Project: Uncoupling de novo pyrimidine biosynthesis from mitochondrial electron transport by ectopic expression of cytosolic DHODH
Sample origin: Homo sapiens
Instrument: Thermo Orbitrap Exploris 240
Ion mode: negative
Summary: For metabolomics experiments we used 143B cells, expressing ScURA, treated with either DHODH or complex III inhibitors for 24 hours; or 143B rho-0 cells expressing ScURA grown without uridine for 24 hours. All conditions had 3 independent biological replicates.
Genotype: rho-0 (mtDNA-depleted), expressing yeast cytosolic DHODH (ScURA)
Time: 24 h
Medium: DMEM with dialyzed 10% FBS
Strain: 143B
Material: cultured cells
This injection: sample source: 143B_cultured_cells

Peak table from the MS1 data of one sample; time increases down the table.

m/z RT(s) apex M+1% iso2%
428.109 436 1.2e6 16 -
575.199 436 6.3e5 - -
242.080 436 6.3e5 - -
832.301 436 3.5e5 - -
307.061 436 2.9e5 - -
121.030 436 2.6e5 - -
294.069 436 2.2e5 - -
328.125 436 1.6e5 - -
131.035 436 1.6e5 - -
166.994 436 1.4e5 - -
78.959 437 6.4e5 - -
241.072 437 3.3e5 - -
442.124 437 2.8e5 - -
354.072 437 2.3e5 - -
181.027 437 1.5e5 - -
192.988 438 6.3e5 - -
60.987 438 4.3e5 - -
71.014 438 2.9e5 - -
100.986 438 1.4e5 - -
436.158 439 2.8e5 - -
85.030 439 2.2e5 - -
61.005 439 1.9e5 - -
328.117 439 2.5e5 - -
224.166 440 1.5e5 - -
387.164 441 4.5e5 - -
196.054 441 3.6e5 - -
130.062 441 2.8e5 - -
113.024 441 2.5e5 - -
310.125 441 1.6e5 - -
281.161 441 1.5e5 - -
358.135 442 5.3e5 - -
61.000 443 5.0e5 - -
161.046 444 2.9e5 - -
249.109 444 2.5e5 - -
238.128 444 1.4e5 - -
73.791 445 1.5e5 - -
160.062 445 1.4e5 - -
116.929 446 1.0e6 - -
242.052 446 3.5e5 - -
271.228 446 2.0e5 - -
241.181 446 1.4e5 - -
188.093 446 1.2e5 - -
170.997 447 3.2e5 - -
403.194 447 1.4e5 - -
686.099 448 6.6e5 - -
331.555 448 5.9e5 - -
302.073 448 1.6e5 - -
63.809 448 1.0e5 - -
60.987 449 6.5e5 - -
431.091 449 2.3e5 - -
255.224 449 1.7e5 - -
292.140 449 1.6e5 - -
563.179 449 1.6e5 - -
185.082 449 1.5e5 - -
309.109 449 1.4e5 - -
385.146 450 4.5e5 - -
226.865 450 4.0e5 - -
276.064 450 2.0e5 - -
174.957 452 7.9e5 - -
402.164 452 6.5e5 - -
356.149 452 6.2e5 - -
481.164 452 6.0e5 - -
329.087 452 2.8e5 - -
243.039 452 2.6e5 - -
674.100 452 2.1e5 - -
404.053 452 1.1e5 - -
265.021 453 2.1e5 - -
475.147 453 1.7e5 - -
457.167 453 4.2e5 - -
103.999 453 2.0e5 - -
115.040 454 5.0e5 - -
249.055 454 3.2e5 - -
60.009 454 2.7e5 - -
831.156 454 1.6e5 - -
101.061 455 1.5e6 - -
167.044 455 6.9e5 - -
61.002 455 2.4e5 - -
60.987 456 6.1e5 - -
109.041 456 2.5e5 - -
146.059 457 8.0e5 - -
493.119 457 6.0e5 - -
830.152 457 5.1e5 - -
662.603 457 4.3e5 - -
193.035 457 3.8e5 - -
82.030 457 2.2e5 - -
73.030 458 6.2e5 - -
508.065 458 3.9e5 - -
206.013 458 3.3e5 - -
347.050 458 3.2e5 - -
73.567 458 3.2e5 - -
653.139 458 2.1e5 - -
60.979 458 1.4e5 - -
145.066 459 5.3e5 - -
187.109 459 4.9e5 - -
297.243 459 4.0e5 - -
306.059 459 2.3e5 - -
199.134 459 2.3e5 - -
89.043 459 2.1e5 - -
306.063 460 8.0e5 - -
487.178 460 7.3e5 - -
433.103 460 4.6e5 - -
86.025 460 1.8e5 - -
98.025 461 4.9e5 - -
184.961 461 2.8e5 - -
227.165 461 1.3e5 - -
121.041 462 8.2e5 - -
76.519 462 4.9e5 - -
328.128 462 3.8e5 - -
482.040 462 2.8e5 - -
95.980 462 2.4e5 - -
275.088 462 1.6e5 - -
406.001 463 3.0e5 - -
254.078 463 2.8e5 - -
305.064 463 2.3e5 - -
517.164 463 1.9e5 - -
76.970 464 2.4e5 - -
271.228 464 1.5e5 - -
307.074 465 1.4e6 - -
321.087 465 6.8e5 - -
226.863 465 6.0e5 - -
648.192 465 5.2e5 - -
68.129 465 3.5e5 - -
85.029 465 2.5e5 - -
131.071 465 1.8e5 - -
304.061 466 1.5e6 - -
272.089 466 1.2e6 - -
309.076 466 6.8e5 - -
306.086 466 6.5e5 - -
288.066 466 5.1e5 - -
361.995 466 4.0e5 - -
199.000 466 2.0e5 - -
161.046 466 1.9e5 - -
796.226 466 7.0e5 - -
594.117 466 1.9e5 - -
338.066 466 1.8e5 - -
91.022 467 8.2e5 - -
232.066 467 2.4e5 - -
530.172 468 7.1e5 - -
80.965 468 5.5e5 - -
657.124 468 1.7e5 - -
173.046 468 1.2e5 - -
213.149 469 2.0e5 - -
170.046 470 1.0e6 - -
171.103 470 4.4e5 - -
475.111 470 3.6e5 - -
144.067 470 1.7e5 - -
357.133 470 1.6e5 - -
306.040 470 1.2e5 - -
489.142 471 7.8e5 - -
302.099 471 6.0e5 - -
434.087 471 3.8e5 - -
511.124 471 1.8e5 - -
521.132 472 1.5e6 20 -
243.062 472 3.8e5 - -
556.164 472 3.6e5 - -
497.093 472 3.2e5 - -
185.155 473 2.0e5 - -
225.099 473 1.7e5 - -
60.009 474 3.8e5 - -
704.198 474 3.7e5 - -
383.083 474 3.5e5 - -
245.971 474 2.6e5 - -
351.013 474 2.1e5 - -
430.993 474 1.9e5 - -
544.167 475 3.7e5 - -
349.018 475 2.9e5 - -
199.134 475 2.4e5 - -
207.008 475 2.3e5 - -
131.035 475 1.4e5 - -
146.042 476 6.3e5 - -
60.986 476 6.1e5 - -
89.043 476 1.8e5 - -
74.025 477 1.2e6 - -
476.165 477 6.3e5 - -
168.028 477 5.9e5 - -
397.114 477 4.9e5 - -
498.147 477 3.4e5 - -
308.081 477 3.1e5 - -
293.099 477 2.9e5 - -
672.208 477 2.3e5 - -
199.000 477 1.9e5 - -
76.970 477 1.7e5 - -
143.108 477 1.3e5 - -
659.231 478 1.3e6 33 -
819.261 478 2.5e5 - -
129.019 478 1.9e5 - -
95.962 479 3.0e5 - -
187.025 479 2.9e5 - -
191.020 479 1.8e5 - -
842.297 479 5.1e5 - -
330.115 479 2.9e5 - -
512.178 479 2.6e5 - -
122.985 480 5.5e5 - -
226.864 480 4.4e5 - -
168.043 480 4.1e5 - -
365.124 480 2.4e5 - -
152.012 480 1.8e5 - -
695.244 481 7.6e5 36 -
167.035 481 2.3e5 - -
218.035 481 1.7e5 - -
